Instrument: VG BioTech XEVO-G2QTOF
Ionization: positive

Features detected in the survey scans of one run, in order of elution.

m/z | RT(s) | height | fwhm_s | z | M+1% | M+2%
612.168 | 237 | 7.1e2 | 1 | - | - | -
627.178 | 238 | 6.1e2 | 1 | - | - | -
169.980 | 238 | 3.5e2 | 2 | 1 | 16 | -
110.021 | 239 | 3.6e2 | 1 | - | - | -
611.161 | 239 | 6.6e2 | 1 | - | - | -
303.049 | 239 | 4.1e2 | 1 | - | - | -
112.017 | 239 | 3.5e2 | 1 | - | - | -
206.083 | 239 | 3.9e2 | 1 | - | - | -
128.951 | 239 | 3.9e2 | 6 | - | - | -
355.104 | 240 | 3.2e2 | 1 | - | - | -
163.039 | 240 | 8.1e2 | 3 | - | - | -
130.963 | 240 | 4.3e2 | 1 | - | - | -
836.289 | 240 | 3.3e2 | 2 | - | - | -
169.977 | 240 | 3.8e2 | 3 | - | - | -
582.140 | 241 | 4.4e2 | 2 | - | - | -
182.987 | 241 | 3.5e2 | 2 | - | - | -
219.105 | 241 | 3.4e2 | 2 | - | - | -
171.993 | 241 | 3.2e2 | 3 | - | - | -
169.982 | 241 | 3.7e2 | 1 | - | - | -
130.967 | 241 | 5.1e2 | 3 | - | - | -
733.511 | 242 | 3.7e2 | 1 | - | - | -
916.926 | 242 | 3.0e2 | 2 | 2 | 69 | -
733.937 | 242 | 6.4e2 | 2 | - | - | -
733.723 | 242 | 6.2e2 | 2 | - | - | -
734.333 | 242 | 3.9e2 | 2 | - | - | -
186.958 | 242 | 5.0e2 | 3 | - | - | -
917.397 | 242 | 4.4e2 | 1 | - | - | -
110.022 | 242 | 4.7e2 | 2 | - | - | -
449.103 | 242 | 3.7e2 | 1 | - | - | -
112.018 | 243 | 4.1e2 | 3 | - | - | -
733.915 | 243 | 3.5e2 | 2 | - | - | -
733.527 | 243 | 3.6e2 | 2 | - | - | -
182.193 | 243 | 7.0e2 | 1 | - | - | -
449.120 | 243 | 6.6e2 | 1 | - | - | -
182.190 | 244 | 8.8e2 | 0 | - | - | -
305.058 | 244 | 3.6e2 | 2 | - | - | -
272.546 | 244 | 3.5e2 | 1 | - | - | -
186.955 | 244 | 5.1e2 | 2 | - | - | -
503.067 | 244 | 3.5e2 | 1 | - | - | -
606.278 | 245 | 7.5e2 | 1 | - | - | -
289.071 | 245 | 6.1e2 | 2 | - | - | -
734.330 | 245 | 3.4e2 | 1 | - | - | -
301.035 | 245 | 3.3e2 | 1 | - | - | -
130.964 | 245 | 5.7e2 | 1 | - | - | -
467.108 | 245 | 4.3e2 | 1 | - | - | -
163.038 | 245 | 4.3e2 | 2 | - | - | -
272.543 | 245 | 3.2e2 | 1 | 2 | 30 | -
467.098 | 245 | 3.1e2 | 1 | - | - | -
301.040 | 245 | 3.9e2 | 1 | - | - | -
950.112 | 246 | 3.6e2 | 3 | - | - | -
452.133 | 247 | 4.4e2 | 1 | - | - | -
304.062 | 247 | 3.9e2 | 1 | - | - | -
899.218 | 247 | 4.5e2 | 2 | - | - | -
544.061 | 247 | 3.0e2 | 2 | - | - | -
182.985 | 247 | 3.8e2 | 3 | - | - | -
110.022 | 248 | 4.8e2 | 1 | - | - | -
447.092 | 248 | 5.6e2 | 2 | - | - | -
544.052 | 248 | 3.2e2 | 2 | 1 | 17 | -
285.039 | 248 | 4.1e2 | 1 | - | - | -
465.114 | 248 | 4.1e2 | 1 | - | - | -
625.155 | 248 | 3.5e2 | 1 | - | - | -
448.099 | 249 | 7.8e2 | 2 | - | - | -
130.966 | 249 | 4.8e2 | 3 | - | - | -
128.950 | 249 | 4.6e2 | 1 | - | - | -
625.166 | 249 | 6.9e2 | 3 | 1 | 28 | -
448.092 | 250 | 3.2e2 | 3 | - | - | -
288.053 | 250 | 3.4e2 | 2 | - | - | -
644.184 | 250 | 3.2e2 | 2 | - | - | -
169.977 | 251 | 4.1e2 | 4 | - | - | -
186.959 | 251 | 4.2e2 | 3 | - | - | -
643.162 | 251 | 6.8e2 | 1 | - | - | -
163.038 | 252 | 4.6e2 | 2 | - | - | -
111.020 | 252 | 7.7e2 | 6 | - | - | -
595.178 | 252 | 8.6e2 | 1 | - | - | -
595.171 | 252 | 6.0e2 | 1 | 1 | 28 | -
835.296 | 252 | 8.4e2 | 1 | 1 | 41 | 16
130.966 | 252 | 4.8e2 | 4 | - | - | -
182.984 | 252 | 4.1e2 | 1 | - | - | -
836.264 | 252 | 3.6e2 | 1 | - | - | -
595.163 | 253 | 5.2e2 | 1 | - | - | -
581.206 | 253 | 4.2e2 | 2 | - | - | -
112.017 | 254 | 3.2e2 | 2 | - | - | -
303.045 | 254 | 5.2e2 | 1 | - | - | -
303.056 | 254 | 4.2e2 | 1 | - | - | -
625.179 | 254 | 5.5e2 | 1 | - | - | -
169.978 | 254 | 4.1e2 | 1 | - | - | -
834.293 | 255 | 6.9e2 | 1 | - | - | -
834.278 | 255 | 8.8e2 | 0 | - | - | -
186.956 | 255 | 4.1e2 | 3 | - | - | -
303.050 | 255 | 3.5e2 | 1 | - | - | -
169.975 | 255 | 3.2e2 | 1 | - | - | -
527.198 | 255 | 3.0e2 | 2 | - | - | -
625.186 | 255 | 3.1e2 | 2 | - | - | -
141.090 | 256 | 4.2e2 | 4 | - | - | -
551.118 | 256 | 3.7e2 | 1 | - | - | -
765.142 | 256 | 3.3e2 | 1 | - | - | -
501.206 | 256 | 5.1e2 | 1 | 1 | 48 | -
530.217 | 257 | 7.0e2 | 1 | - | - | -
530.202 | 257 | 8.3e2 | 2 | - | - | -
591.164 | 257 | 4.1e2 | 1 | - | - | -
210.157 | 257 | 4.0e2 | 2 | - | - | -
483.210 | 257 | 3.2e2 | 1 | - | - | -
512.193 | 257 | 3.1e2 | 1 | - | - | -
163.039 | 257 | 5.5e2 | 6 | - | - | -
1173.403 | 257 | 5.8e2 | 1 | - | - | -
371.210 | 257 | 3.5e2 | 3 | 1 | 34 | -
1174.367 | 257 | 3.1e2 | 1 | - | - | -
483.199 | 257 | 6.4e2 | 2 | - | - | -
591.154 | 257 | 4.8e2 | 3 | - | - | -
630.173 | 257 | 5.0e2 | 1 | - | - | -
1173.382 | 258 | 7.7e2 | 1 | 1 | 52 | -
255.158 | 258 | 3.8e2 | 2 | - | - | -
551.110 | 258 | 3.1e2 | 1 | - | - | -
450.115 | 258 | 6.2e2 | 2 | - | - | -
530.218 | 258 | 6.2e2 | 2 | - | - | -
547.229 | 259 | 3.5e2 | 1 | - | - | -
1173.425 | 259 | 3.1e2 | 1 | - | - | -
611.182 | 259 | 4.2e2 | 1 | - | - | -
141.091 | 259 | 3.7e2 | 3 | - | - | -
169.977 | 260 | 4.0e2 | 2 | - | - | -
610.179 | 260 | 6.0e2 | 2 | - | - | -
110.020 | 260 | 5.8e2 | 2 | - | - | -
450.118 | 261 | 3.5e2 | 1 | 1 | 37 | -
112.018 | 261 | 3.6e2 | 2 | - | - | -
186.953 | 261 | 3.3e2 | 1 | - | - | -
209.154 | 261 | 7.3e2 | 3 | - | - | -
186.956 | 261 | 4.0e2 | 5 | - | - | -
133.101 | 262 | 7.8e2 | 2 | - | - | -
287.058 | 262 | 5.6e2 | 2 | - | - | -
130.964 | 263 | 4.1e2 | 1 | - | - | -
141.091 | 263 | 4.3e2 | 9 | - | - | -
133.103 | 263 | 3.9e2 | 1 | - | - | -
163.039 | 263 | 4.8e2 | 2 | - | - | -
627.176 | 263 | 4.2e2 | 1 | 1 | 26 | -
450.118 | 263 | 3.1e2 | 1 | - | - | -
133.098 | 263 | 3.5e2 | 1 | - | - | -
171.994 | 264 | 3.2e2 | 0 | - | - | -
130.967 | 264 | 5.8e2 | 5 | - | - | -
449.121 | 265 | 4.7e2 | 1 | - | - | -
317.056 | 265 | 3.2e2 | 1 | - | - | -
745.152 | 265 | 4.4e2 | 1 | - | - | -
609.176 | 265 | 3.6e2 | 1 | - | - | -
186.959 | 265 | 3.1e2 | 2 | - | - | -
835.282 | 265 | 7.5e2 | 1 | - | - | -
191.144 | 265 | 6.2e2 | 2 | - | - | -
128.950 | 265 | 4.1e2 | 2 | - | - | -
169.975 | 266 | 4.2e2 | 2 | - | - | -
744.941 | 266 | 7.4e2 | 3 | - | - | -
744.741 | 266 | 7.3e2 | 2 | - | - | -
745.343 | 266 | 5.0e2 | 2 | - | - | -
163.039 | 266 | 5.0e2 | 2 | - | - | -
744.528 | 266 | 4.5e2 | 1 | - | - | -
745.536 | 266 | 3.8e2 | 1 | - | - | -
650.223 | 266 | 6.0e2 | 1 | - | - | -
930.668 | 266 | 4.1e2 | 1 | - | - | -
169.973 | 266 | 3.8e2 | 0 | - | - | -
930.914 | 266 | 3.6e2 | 1 | - | - | -
609.167 | 267 | 8.4e2 | 2 | 1 | 36 | -
449.109 | 267 | 7.9e2 | 2 | - | - | -
112.018 | 267 | 4.5e2 | 1 | - | - | -
620.784 | 267 | 3.0e2 | 1 | - | - | -
745.334 | 267 | 6.7e2 | 1 | - | - | -
209.151 | 267 | 6.5e2 | 1 | - | - | -
110.021 | 267 | 5.0e2 | 3 | - | - | -
816.262 | 267 | 3.4e2 | 2 | - | - | -
650.233 | 267 | 4.1e2 | 1 | - | - | -
186.956 | 267 | 3.9e2 | 1 | - | - | -
745.124 | 267 | 5.1e2 | 2 | - | - | -
650.203 | 267 | 3.1e2 | 1 | - | - | -
169.976 | 268 | 3.7e2 | 2 | - | - | -
745.139 | 268 | 4.3e2 | 1 | - | - | -
745.339 | 268 | 4.9e2 | 1 | - | - | -
141.089 | 268 | 4.3e2 | 1 | - | - | -
836.300 | 268 | 3.6e2 | 2 | - | - | -
128.949 | 268 | 3.1e2 | 1 | - | - | -
588.260 | 269 | 3.5e2 | 1 | - | - | -
294.639 | 269 | 3.4e2 | 1 | - | - | -
220.128 | 269 | 3.4e2 | 1 | - | - | -
588.267 | 269 | 3.1e2 | 1 | 1 | 55 | -
649.227 | 269 | 6.3e2 | 1 | - | - | -
163.040 | 269 | 4.4e2 | 4 | - | - | -
169.975 | 269 | 4.3e2 | 2 | - | - | -
271.061 | 270 | 6.6e2 | 2 | - | - | -
836.282 | 270 | 3.1e2 | 2 | 1 | 37 | -
110.020 | 270 | 5.4e2 | 9 | - | - | -
649.203 | 270 | 4.6e2 | 1 | - | - | -
130.964 | 270 | 4.2e2 | 1 | - | - | -
435.111 | 270 | 3.2e2 | 1 | - | - | -
449.114 | 271 | 6.2e2 | 2 | - | - | -
449.094 | 271 | 3.3e2 | 1 | - | - | -
130.967 | 271 | 4.8e2 | 2 | - | - | -
416.262 | 271 | 4.1e2 | 1 | - | - | -
169.981 | 271 | 3.4e2 | 0 | - | - | -
434.112 | 271 | 5.8e2 | 1 | - | - | -
192.143 | 271 | 3.5e2 | 1 | - | - | -
409.162 | 271 | 6.2e2 | 2 | - | - | -
171.994 | 271 | 3.7e2 | 1 | - | - | -
271.059 | 271 | 3.5e2 | 0 | - | - | -
416.272 | 272 | 4.3e2 | 2 | - | - | -
409.165 | 272 | 6.4e2 | 1 | 1 | 42 | -
777.260 | 272 | 7.4e2 | 1 | - | - | -
186.958 | 272 | 3.2e2 | 1 | - | - | -
409.154 | 273 | 4.0e2 | 2 | - | - | -
137.093 | 273 | 4.3e2 | 1 | - | - | -
169.975 | 273 | 3.2e2 | 1 | - | - | -
171.993 | 273 | 3.2e2 | 1 | - | - | -
128.949 | 273 | 3.6e2 | 1 | - | - | -
464.117 | 273 | 3.9e2 | 1 | - | - | -
777.263 | 274 | 4.5e2 | 1 | - | - | -
624.289 | 274 | 4.2e2 | 3 | 1 | 43 | -
835.275 | 274 | 4.0e2 | 2 | 1 | 38 | -
163.039 | 274 | 4.5e2 | 2 | - | - | -
169.977 | 274 | 4.0e2 | 2 | - | - | -
465.130 | 274 | 3.2e2 | 2 | - | - | -
648.232 | 275 | 3.8e2 | 1 | - | - | -
835.285 | 275 | 5.2e2 | 1 | - | - | -
159.065 | 275 | 5.3e2 | 3 | - | - | -
112.018 | 275 | 4.8e2 | 2 | - | - | -
186.956 | 275 | 4.4e2 | 5 | - | - | -
464.122 | 275 | 8.8e2 | 2 | 1 | 27 | -
705.252 | 275 | 4.7e2 | 2 | 1 | 39 | -
835.271 | 275 | 4.1e2 | 1 | - | - | -
705.236 | 276 | 7.2e2 | 1 | 1 | 59 | 17
590.272 | 276 | 5.0e2 | 1 | - | - | -
591.292 | 276 | 3.1e2 | 1 | 1 | 45 | -
705.222 | 276 | 5.0e2 | 2 | - | - | -
464.136 | 276 | 5.0e2 | 1 | - | - | -
608.315 | 276 | 4.1e2 | 1 | - | - | -
590.286 | 277 | 8.6e2 | 1 | - | - | -
834.285 | 277 | 5.6e2 | 1 | - | - | -
163.037 | 277 | 5.0e2 | 2 | - | - | -
128.950 | 277 | 3.5e2 | 2 | - | - | -
590.269 | 277 | 8.3e2 | 1 | 1 | 35 | -
110.021 | 277 | 4.3e2 | 1 | - | - | -
163.039 | 277 | 3.8e2 | 4 | - | - | -
463.107 | 277 | 3.0e2 | 1 | - | - | -
608.269 | 277 | 4.3e2 | 1 | - | - | -
625.168 | 278 | 5.1e2 | 2 | 1 | 46 | -
648.200 | 278 | 4.2e2 | 0 | - | - | -
112.017 | 278 | 3.9e2 | 2 | - | - | -
463.118 | 278 | 5.0e2 | 1 | - | - | -
463.124 | 279 | 4.1e2 | 2 | - | - | -
449.114 | 279 | 5.0e2 | 3 | - | - | -
777.259 | 279 | 4.5e2 | 1 | - | - | -
130.966 | 279 | 5.2e2 | 4 | - | - | -
650.224 | 279 | 4.4e2 | 1 | - | - | -
634.235 | 279 | 3.6e2 | 1 | - | - | -
110.020 | 279 | 5.6e2 | 1 | - | - | -
634.212 | 279 | 3.7e2 | 1 | - | - | -
593.169 | 280 | 3.4e2 | 1 | - | - | -
169.975 | 280 | 4.5e2 | 2 | - | - | -
450.106 | 280 | 3.4e2 | 3 | - | - | -
650.239 | 280 | 4.2e2 | 1 | - | - | -
590.276 | 280 | 3.2e2 | 1 | - | - | -
631.204 | 280 | 5.2e2 | 1 | - | - | -
650.230 | 280 | 3.9e2 | 2 | - | - | -
649.222 | 281 | 4.8e2 | 2 | - | - | -
186.957 | 283 | 4.0e2 | 1 | - | - | -
818.274 | 283 | 7.4e2 | 1 | - | - | -
169.976 | 283 | 3.9e2 | 2 | - | - | -
186.952 | 283 | 3.7e2 | 1 | - | - | -
834.274 | 283 | 6.8e2 | 4 | - | - | -
163.037 | 284 | 3.8e2 | 2 | - | - | -
125.096 | 284 | 3.5e2 | 2 | - | - | -
630.211 | 284 | 4.6e2 | 1 | 1 | 52 | -
130.964 | 284 | 4.1e2 | 1 | - | - | -
631.199 | 284 | 3.2e2 | 2 | - | - | -
632.216 | 285 | 5.0e2 | 3 | - | - | -
565.213 | 285 | 3.1e2 | 1 | 1 | 51 | -
630.199 | 285 | 6.1e2 | 3 | - | - | -
834.266 | 285 | 3.8e2 | 1 | - | - | -
211.133 | 285 | 3.2e2 | 1 | - | - | -
565.204 | 285 | 4.5e2 | 3 | - | - | -
186.956 | 285 | 4.0e2 | 1 | - | - | -
182.984 | 285 | 3.1e2 | 1 | - | - | -
1006.639 | 286 | 3.7e2 | 1 | - | - | -
650.200 | 286 | 3.2e2 | 1 | - | - | -
1006.660 | 286 | 3.6e2 | 1 | - | - | -
634.219 | 286 | 3.6e2 | 2 | - | - | -
634.243 | 286 | 4.7e2 | 3 | 1 | 39 | -
630.206 | 286 | 3.6e2 | 2 | - | - | -
634.231 | 286 | 8.4e2 | 3 | - | - | -
169.977 | 287 | 3.8e2 | 3 | - | - | -
588.264 | 287 | 6.0e2 | 2 | - | - | -
570.251 | 287 | 8.3e2 | 1 | - | - | -
651.209 | 287 | 5.0e2 | 2 | 1 | 27 | -
285.630 | 288 | 7.7e2 | 2 | - | - | -
878.186 | 288 | 3.1e2 | 1 | - | - | -
211.124 | 288 | 6.3e2 | 1 | - | - | -
651.218 | 288 | 5.7e2 | 1 | - | - | -
650.194 | 288 | 4.4e2 | 2 | - | - | -
571.257 | 288 | 3.7e2 | 1 | - | - | -
130.967 | 288 | 4.9e2 | 5 | - | - | -
762.266 | 288 | 4.8e2 | 2 | - | - | -
449.109 | 288 | 3.8e2 | 1 | - | - | -
570.269 | 288 | 3.1e2 | 0 | - | - | -
186.955 | 289 | 4.8e2 | 1 | - | - | -
818.301 | 289 | 7.9e2 | 1 | - | - | -
112.017 | 289 | 4.2e2 | 4 | - | - | -
169.975 | 290 | 3.9e2 | 1 | - | - | -
836.286 | 290 | 6.7e2 | 1 | - | - | -
566.217 | 290 | 6.4e2 | 1 | 1 | 29 | -
690.221 | 290 | 4.5e2 | 1 | 1 | 55 | -
110.019 | 290 | 5.2e2 | 4 | - | - | -
207.158 | 291 | 7.7e2 | 2 | - | - | -
163.041 | 291 | 3.5e2 | 2 | - | - | -
819.293 | 291 | 4.2e2 | 1 | - | - | -
169.977 | 291 | 3.5e2 | 1 | - | - | -
569.244 | 291 | 3.7e2 | 2 | - | - | -
835.279 | 291 | 8.5e2 | 1 | - | - | -
186.955 | 291 | 3.7e2 | 1 | - | - | -
186.959 | 292 | 3.2e2 | 0 | - | - | -
459.221 | 292 | 3.3e2 | 1 | - | - | -
571.252 | 292 | 4.2e2 | 1 | 1 | 34 | -
761.261 | 292 | 3.3e2 | 1 | - | - | -
301.626 | 293 | 3.3e2 | 1 | - | - | -
128.951 | 293 | 3.3e2 | 1 | - | - | -
779.256 | 293 | 4.8e2 | 3 | - | - | -
459.228 | 293 | 3.6e2 | 1 | - | - | -
778.277 | 293 | 4.9e2 | 1 | - | - | -
459.221 | 294 | 3.7e2 | 1 | - | - | -
169.977 | 294 | 4.7e2 | 3 | - | - | -
834.262 | 294 | 3.5e2 | 1 | - | - | -
511.180 | 294 | 4.1e2 | 2 | - | - | -
649.194 | 294 | 3.5e2 | 1 | - | - | -
511.198 | 295 | 7.5e2 | 2 | - | - | -
609.165 | 295 | 7.3e2 | 2 | - | - | -
527.195 | 295 | 5.0e2 | 1 | - | - | -
163.038 | 295 | 4.5e2 | 3 | - | - | -
629.184 | 296 | 3.3e2 | 1 | - | - | -
611.179 | 296 | 4.2e2 | 4 | - | - | -
191.143 | 296 | 4.2e2 | 3 | - | - | -
169.974 | 296 | 3.6e2 | 2 | - | - | -
609.176 | 297 | 4.1e2 | 1 | - | - | -
511.199 | 297 | 4.2e2 | 1 | - | - | -
186.957 | 297 | 4.8e2 | 3 | - | - | -
620.250 | 297 | 7.6e2 | 2 | - | - | -
620.266 | 298 | 4.0e2 | 1 | 1 | 60 | -
130.963 | 299 | 4.1e2 | 1 | 1 | 13 | -
628.192 | 300 | 5.1e2 | 1 | - | - | -
169.976 | 300 | 3.8e2 | 3 | - | - | -
565.176 | 301 | 5.2e2 | 2 | - | - | -
112.018 | 301 | 4.2e2 | 3 | - | - | -
130.967 | 301 | 3.8e2 | 3 | - | - | -
171.147 | 301 | 3.6e2 | 1 | - | - | -
610.163 | 302 | 5.1e2 | 1 | 1 | 50 | -
628.170 | 302 | 4.8e2 | 2 | - | - | -
589.129 | 302 | 3.0e2 | 2 | - | - | -
147.931 | 303 | 3.4e2 | 1 | - | - | -
481.178 | 303 | 3.3e2 | 1 | - | - | -
1170.345 | 303 | 3.1e2 | 1 | - | - | -
529.190 | 303 | 6.0e2 | 1 | - | - | -
481.188 | 303 | 6.4e2 | 1 | - | - | -
163.039 | 303 | 4.0e2 | 3 | - | - | -
1153.350 | 303 | 3.3e2 | 1 | - | - | -
761.131 | 303 | 3.1e2 | 1 | 1 | 42 | -
563.183 | 303 | 3.1e2 | 1 | - | - | -
1171.366 | 304 | 3.6e2 | 2 | - | - | -
492.172 | 304 | 4.6e2 | 1 | - | - | -
610.154 | 304 | 7.8e2 | 2 | - | - | -
551.237 | 304 | 4.4e2 | 2 | 1 | 20 | -
1250.281 | 304 | 4.3e2 | 1 | - | - | -
1152.343 | 304 | 6.5e2 | 3 | - | - | -
1170.369 | 304 | 6.1e2 | 1 | - | - | -
761.140 | 304 | 4.4e2 | 1 | 1 | 39 | -
763.120 | 304 | 3.9e2 | 1 | - | - | -
1170.332 | 304 | 3.9e2 | 1 | - | - | -
1169.382 | 304 | 7.1e2 | 1 | - | - | -
648.187 | 304 | 3.8e2 | 1 | - | - | -
1151.365 | 305 | 8.7e2 | 1 | - | - | -
610.169 | 305 | 6.9e2 | 1 | - | - | -
511.190 | 305 | 6.3e2 | 3 | - | - | -
666.200 | 305 | 4.3e2 | 2 | - | - | -
497.201 | 305 | 3.2e2 | 1 | - | - | -
726.383 | 305 | 4.0e2 | 1 | - | - | -
163.039 | 305 | 3.8e2 | 2 | - | - | -
481.184 | 305 | 5.8e2 | 1 | - | - | -
666.188 | 305 | 4.9e2 | 1 | - | - | -
1170.368 | 305 | 4.2e2 | 1 | - | - | -
155.107 | 305 | 3.1e2 | 2 | - | - | -
763.133 | 306 | 5.7e2 | 3 | - | - | -
191.143 | 306 | 3.7e2 | 2 | - | - | -
634.227 | 306 | 6.4e2 | 1 | - | - | -
491.165 | 306 | 6.6e2 | 1 | - | - | -
763.146 | 306 | 3.9e2 | 2 | - | - | -
497.235 | 306 | 3.7e2 | 1 | - | - | -
511.201 | 306 | 3.2e2 | 1 | - | - | -
595.187 | 306 | 5.9e2 | 2 | - | - | -
1151.365 | 306 | 3.1e2 | 1 | - | - | -
497.216 | 307 | 7.6e2 | 2 | - | - | -
761.143 | 307 | 4.0e2 | 2 | - | - | -
112.015 | 307 | 3.6e2 | 1 | - | - | -
1256.359 | 307 | 3.5e2 | 1 | - | - | -
627.170 | 307 | 6.7e2 | 1 | - | - | -
497.227 | 307 | 4.2e2 | 1 | - | - | -
725.363 | 307 | 4.2e2 | 1 | - | - | -
627.161 | 307 | 4.9e2 | 1 | - | - | -
545.192 | 307 | 4.9e2 | 1 | - | - | -
615.205 | 307 | 3.8e2 | 1 | - | - | -
110.019 | 308 | 4.6e2 | 1 | - | - | -
